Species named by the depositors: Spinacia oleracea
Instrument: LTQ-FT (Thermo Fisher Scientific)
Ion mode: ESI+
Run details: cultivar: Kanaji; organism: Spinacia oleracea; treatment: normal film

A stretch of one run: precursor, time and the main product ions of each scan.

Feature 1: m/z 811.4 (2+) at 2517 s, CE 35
(308.3, 5)  (421.2, 2)  (439.1, 3)  (538.2, 5)  (658.0, 2)  (665.8, 21)  (666.5, 23)  (671.2, 6)  (679.8, 67)  (680.5, 68)  (681.6, 5)  (722.6, 28)  (723.4, 6)  (727.3, 4)  (728.0, 9)  (736.3, 88)  (737.0, 100)  (780.3, 3)  (788.0, 26)  (788.9, 8)  (793.1, 13)  (794.0, 6)  (994.4, 7)  (995.5, 4)  (1037.5, 2)  (1065.4, 15)  (1066.4, 9)  (1067.4, 2)  (1136.6, 2)  (1164.4, 33)  (1165.5, 24)  (1166.4, 5)  (1221.4, 17)  (1222.5, 16)  (1223.5, 4)  (1358.5, 2)

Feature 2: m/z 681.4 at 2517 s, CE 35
(212.4, 14)  (221.2, 8)  (253.6, 6)  (267.2, 13)  (289.3, 9)  (296.2, 10)  (307.7, 7)  (329.4, 24)  (336.2, 10)  (344.9, 13)  (369.0, 5)  (425.7, 12)  (510.2, 23)  (518.7, 8)  (533.3, 10)  (539.1, 7)  (549.9, 6)  (561.1, 15)  (577.1, 7)  (583.5, 15)  (592.8, 10)  (604.1, 12)  (607.5, 21)  (612.9, 8)  (615.3, 5)  (621.4, 31)  (622.5, 8)  (623.6, 5)  (637.6, 29)  (645.9, 15)  (653.5, 8)  (663.3, 65)  (664.0, 22)  (666.8, 100)  (667.6, 46)  (668.5, 10)

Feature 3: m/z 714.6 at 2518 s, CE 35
(262.3, 5)  (516.6, 7)  (534.4, 31)  (551.8, 3)  (572.6, 2)  (656.1, 2)  (696.3, 100)

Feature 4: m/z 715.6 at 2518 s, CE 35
(262.2, 12)  (284.1, 5)  (315.4, 13)  (325.2, 18)  (369.1, 11)  (445.9, 9)  (517.7, 8)  (534.2, 9)  (541.1, 13)  (553.6, 19)  (558.4, 9)  (578.2, 9)  (609.5, 7)  (623.5, 11)  (647.7, 11)  (697.1, 100)  (697.7, 10)

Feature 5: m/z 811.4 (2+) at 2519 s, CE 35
(308.3, 4)  (538.2, 2)  (666.1, 22)  (667.0, 4)  (671.0, 2)  (671.9, 2)  (680.0, 76)  (680.9, 17)  (722.6, 19)  (723.4, 6)  (727.6, 6)  (728.3, 3)  (736.6, 100)  (737.3, 22)  (738.0, 2)  (787.8, 9)  (788.5, 12)  (793.2, 5)  (793.9, 7)  (994.4, 6)  (995.4, 3)  (1065.4, 10)  (1066.4, 7)  (1137.6, 2)  (1164.4, 19)  (1165.4, 15)  (1166.5, 5)  (1221.5, 11)  (1222.5, 7)  (1223.6, 4)

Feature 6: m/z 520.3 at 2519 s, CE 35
(184.1, 100)  (502.3, 65)

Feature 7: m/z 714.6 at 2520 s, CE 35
(262.2, 2)  (516.2, 6)  (534.3, 25)  (553.5, 3)  (573.3, 3)  (696.3, 100)

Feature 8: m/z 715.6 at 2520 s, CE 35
(262.7, 39)  (281.0, 12)  (288.9, 24)  (311.2, 16)  (332.2, 23)  (439.4, 30)  (517.6, 19)  (534.7, 92)  (539.3, 44)  (574.3, 90)  (608.5, 20)  (617.4, 41)  (670.9, 53)  (679.0, 20)  (696.3, 46)  (697.3, 100)  (698.4, 21)

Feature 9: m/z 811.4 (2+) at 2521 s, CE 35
(308.2, 4)  (665.8, 12)  (666.5, 15)  (671.1, 2)  (679.7, 34)  (680.5, 51)  (722.3, 11)  (723.0, 13)  (728.0, 7)  (736.6, 100)  (737.4, 17)  (780.3, 2)  (788.0, 16)  (788.9, 4)  (793.0, 7)  (793.8, 4)  (994.3, 4)  (995.4, 3)  (1065.4, 9)  (1066.5, 7)  (1067.6, 2)  (1136.5, 2)  (1164.5, 20)  (1165.5, 15)  (1166.5, 5)  (1221.5, 9)  (1222.5, 8)  (1223.5, 2)

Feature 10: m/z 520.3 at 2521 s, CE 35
(184.1, 100)  (502.3, 63)

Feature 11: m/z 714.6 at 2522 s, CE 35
(262.3, 2)  (299.1, 2)  (516.5, 3)  (534.3, 13)  (695.8, 12)  (696.4, 100)

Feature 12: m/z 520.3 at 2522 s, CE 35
(184.2, 100)  (502.3, 62)

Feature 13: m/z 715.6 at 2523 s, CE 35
(247.2, 17)  (313.2, 26)  (315.0, 46)  (326.2, 33)  (362.3, 28)  (448.3, 23)  (503.2, 14)  (517.4, 34)  (523.0, 7)  (531.2, 35)  (535.5, 73)  (553.3, 34)  (599.9, 34)  (603.4, 28)  (605.7, 6)  (678.8, 18)  (696.2, 100)  (697.1, 49)  (697.7, 39)

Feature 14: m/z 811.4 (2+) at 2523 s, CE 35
(308.2, 3)  (439.0, 3)  (666.1, 20)  (666.9, 4)  (680.0, 61)  (680.9, 9)  (722.6, 16)  (723.5, 2)  (727.7, 5)  (728.4, 3)  (736.6, 100)  (737.4, 15)  (787.7, 6)  (788.5, 11)  (793.1, 7)  (794.0, 4)  (994.3, 4)  (995.4, 3)  (1065.4, 9)  (1066.4, 6)  (1164.5, 18)  (1165.4, 12)  (1166.5, 4)  (1221.5, 9)  (1222.5, 7)  (1223.5, 3)

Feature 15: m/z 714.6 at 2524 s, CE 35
(262.3, 4)  (516.5, 11)  (534.3, 18)  (670.2, 3)  (696.2, 100)

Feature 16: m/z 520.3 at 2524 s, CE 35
(184.1, 100)  (502.3, 62)

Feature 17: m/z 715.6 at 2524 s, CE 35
(207.7, 4)  (245.6, 10)  (273.2, 6)  (361.4, 33)  (431.2, 5)  (476.4, 9)  (480.6, 10)  (503.5, 5)  (514.9, 6)  (517.3, 10)  (534.5, 4)  (574.3, 12)  (616.4, 17)  (617.4, 6)  (696.0, 19)  (697.3, 100)

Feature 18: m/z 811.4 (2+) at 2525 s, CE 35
(308.1, 4)  (421.4, 2)  (456.2, 2)  (538.2, 2)  (666.0, 22)  (666.9, 4)  (680.1, 68)  (680.9, 15)  (722.6, 17)  (723.5, 4)  (727.6, 6)  (728.5, 2)  (736.6, 100)  (737.5, 15)  (787.8, 7)  (788.6, 12)  (793.2, 9)  (794.1, 3)  (994.4, 4)  (995.5, 4)  (1065.4, 9)  (1066.4, 5)  (1164.5, 18)  (1165.5, 15)  (1166.5, 5)  (1221.5, 11)  (1222.5, 8)  (1223.6, 3)

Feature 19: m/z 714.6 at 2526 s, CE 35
(516.4, 5)  (534.3, 17)  (554.0, 2)  (696.3, 100)

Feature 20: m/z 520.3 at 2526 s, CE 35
(184.2, 100)  (502.3, 62)

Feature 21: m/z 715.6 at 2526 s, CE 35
(305.4, 7)  (366.1, 23)  (384.5, 28)  (441.0, 11)  (489.6, 17)  (535.2, 77)  (553.1, 11)  (556.5, 14)  (570.5, 12)  (609.3, 23)  (662.7, 42)  (671.3, 12)  (696.9, 100)  (697.5, 55)  (698.6, 5)

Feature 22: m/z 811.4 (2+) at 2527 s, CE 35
(308.2, 3)  (439.2, 2)  (538.3, 2)  (657.5, 2)  (666.1, 23)  (666.9, 3)  (671.5, 3)  (680.0, 68)  (680.9, 14)  (722.2, 8)  (723.1, 13)  (727.4, 3)  (728.0, 4)  (736.6, 100)  (737.4, 17)  (780.3, 3)  (788.1, 17)  (788.9, 3)  (793.0, 7)  (793.8, 5)  (994.4, 5)  (995.4, 3)  (1065.4, 8)  (1066.5, 5)  (1164.4, 20)  (1165.5, 13)  (1166.4, 6)  (1221.5, 11)  (1222.5, 8)  (1223.5, 3)

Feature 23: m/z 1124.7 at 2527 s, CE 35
(863.5, 2)  (864.4, 3)  (949.6, 2)  (994.5, 4)  (995.6, 7)  (1037.7, 2)  (1038.6, 6)  (1065.6, 41)  (1066.6, 100)  (1067.7, 6)  (1096.6, 3)  (1105.6, 10)  (1106.6, 27)

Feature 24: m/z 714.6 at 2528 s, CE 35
(516.3, 9)  (534.4, 28)  (553.6, 3)  (572.8, 3)  (696.3, 100)

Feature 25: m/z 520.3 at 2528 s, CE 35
(184.1, 100)  (502.3, 55)

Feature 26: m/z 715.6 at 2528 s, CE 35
(263.4, 5)  (351.3, 6)  (366.1, 4)  (431.6, 7)  (504.6, 4)  (535.5, 38)  (552.6, 4)  (608.2, 4)  (617.4, 5)  (696.4, 57)  (697.3, 100)  (698.7, 5)

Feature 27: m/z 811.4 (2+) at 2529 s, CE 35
(308.3, 3)  (538.2, 2)  (609.3, 2)  (658.2, 3)  (666.1, 27)  (667.0, 5)  (680.0, 69)  (680.9, 15)  (722.7, 18)  (723.5, 5)  (727.8, 5)  (728.5, 4)  (736.6, 100)  (737.4, 22)  (779.7, 2)  (788.1, 15)  (788.8, 7)  (793.2, 7)  (794.1, 7)  (994.4, 5)  (995.4, 4)  (1065.4, 9)  (1066.4, 7)  (1164.5, 19)  (1165.5, 18)  (1166.5, 5)  (1221.4, 10)  (1222.5, 12)  (1223.6, 3)

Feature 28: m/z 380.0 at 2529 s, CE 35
(310.1, 9)  (311.2, 34)  (312.0, 100)

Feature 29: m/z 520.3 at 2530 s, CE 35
(184.1, 100)  (502.3, 66)

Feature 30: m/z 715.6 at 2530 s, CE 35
(228.3, 10)  (317.1, 14)  (363.1, 17)  (371.5, 6)  (376.9, 18)  (432.3, 16)  (517.1, 26)  (534.0, 40)  (534.6, 25)  (535.3, 18)  (553.7, 56)  (638.8, 18)  (653.1, 15)  (657.2, 11)  (679.7, 54)  (681.1, 9)  (687.8, 25)  (697.1, 100)

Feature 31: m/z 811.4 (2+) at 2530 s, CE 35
(308.3, 3)  (456.3, 2)  (538.4, 2)  (665.8, 11)  (666.5, 19)  (671.3, 2)  (680.0, 64)  (680.9, 12)  (722.3, 8)  (723.0, 12)  (727.6, 6)  (728.4, 3)  (736.6, 100)  (737.4, 18)  (788.1, 17)  (789.0, 5)  (792.7, 3)  (793.4, 8)  (994.3, 5)  (995.5, 2)  (1065.4, 9)  (1066.5, 6)  (1164.4, 18)  (1165.5, 12)  (1166.5, 4)  (1221.6, 10)  (1222.5, 7)  (1223.6, 3)

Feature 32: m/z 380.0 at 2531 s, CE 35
(310.0, 9)  (310.9, 33)  (312.0, 100)

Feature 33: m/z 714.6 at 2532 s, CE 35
(262.4, 3)  (516.4, 6)  (533.6, 3)  (534.3, 17)  (553.3, 2)  (696.3, 100)

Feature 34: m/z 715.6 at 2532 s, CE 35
(247.2, 12)  (394.6, 9)  (406.8, 15)  (534.4, 5)  (543.4, 10)  (553.8, 100)  (587.0, 5)  (613.5, 14)  (647.1, 8)  (673.4, 14)  (696.4, 62)  (697.4, 39)

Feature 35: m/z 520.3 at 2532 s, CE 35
(184.2, 100)  (502.3, 68)

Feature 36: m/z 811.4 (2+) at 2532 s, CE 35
(308.2, 4)  (439.2, 2)  (657.5, 3)  (666.1, 26)  (666.9, 4)  (680.0, 73)  (681.0, 12)  (722.6, 17)  (723.4, 4)  (727.4, 3)  (728.0, 7)  (736.6, 100)  (737.4, 17)  (788.1, 17)  (788.9, 4)  (793.1, 10)  (794.0, 4)  (994.4, 5)  (995.3, 3)  (1065.4, 10)  (1066.4, 6)  (1164.5, 20)  (1165.5, 15)  (1166.5, 4)  (1221.5, 12)  (1222.5, 7)  (1223.5, 3)

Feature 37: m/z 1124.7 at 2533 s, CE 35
(863.4, 4)  (864.5, 4)  (898.6, 3)  (948.6, 2)  (994.6, 10)  (995.6, 7)  (1037.6, 5)  (1038.6, 6)  (1062.6, 2)  (1065.6, 100)  (1066.6, 91)  (1067.6, 4)  (1095.5, 3)  (1096.6, 4)  (1105.6, 23)  (1106.6, 23)

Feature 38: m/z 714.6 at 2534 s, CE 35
(516.5, 10)  (534.3, 16)  (553.3, 5)  (573.6, 3)  (696.3, 100)

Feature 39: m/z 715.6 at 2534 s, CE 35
(275.0, 17)  (287.4, 19)  (314.3, 20)  (437.4, 17)  (489.6, 13)  (525.3, 20)  (534.2, 17)  (535.5, 34)  (553.8, 89)  (569.3, 6)  (571.7, 13)  (636.7, 10)  (696.2, 30)  (697.4, 100)  (698.3, 8)

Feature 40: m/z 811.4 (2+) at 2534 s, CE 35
(308.3, 4)  (456.3, 3)  (509.3, 2)  (611.6, 5)  (657.7, 3)  (665.9, 24)  (666.7, 15)  (679.7, 49)  (680.5, 68)  (681.5, 4)  (722.7, 21)  (723.5, 6)  (727.6, 9)  (728.5, 6)  (736.2, 70)  (737.0, 100)  (737.9, 4)  (780.5, 3)  (788.1, 22)  (788.9, 5)  (793.2, 10)  (793.9, 4)  (994.4, 6)  (995.3, 5)  (1065.4, 12)  (1066.4, 11)  (1137.5, 3)  (1164.5, 25)  (1165.5, 22)  (1166.5, 7)  (1221.5, 15)  (1222.5, 13)  (1223.4, 4)
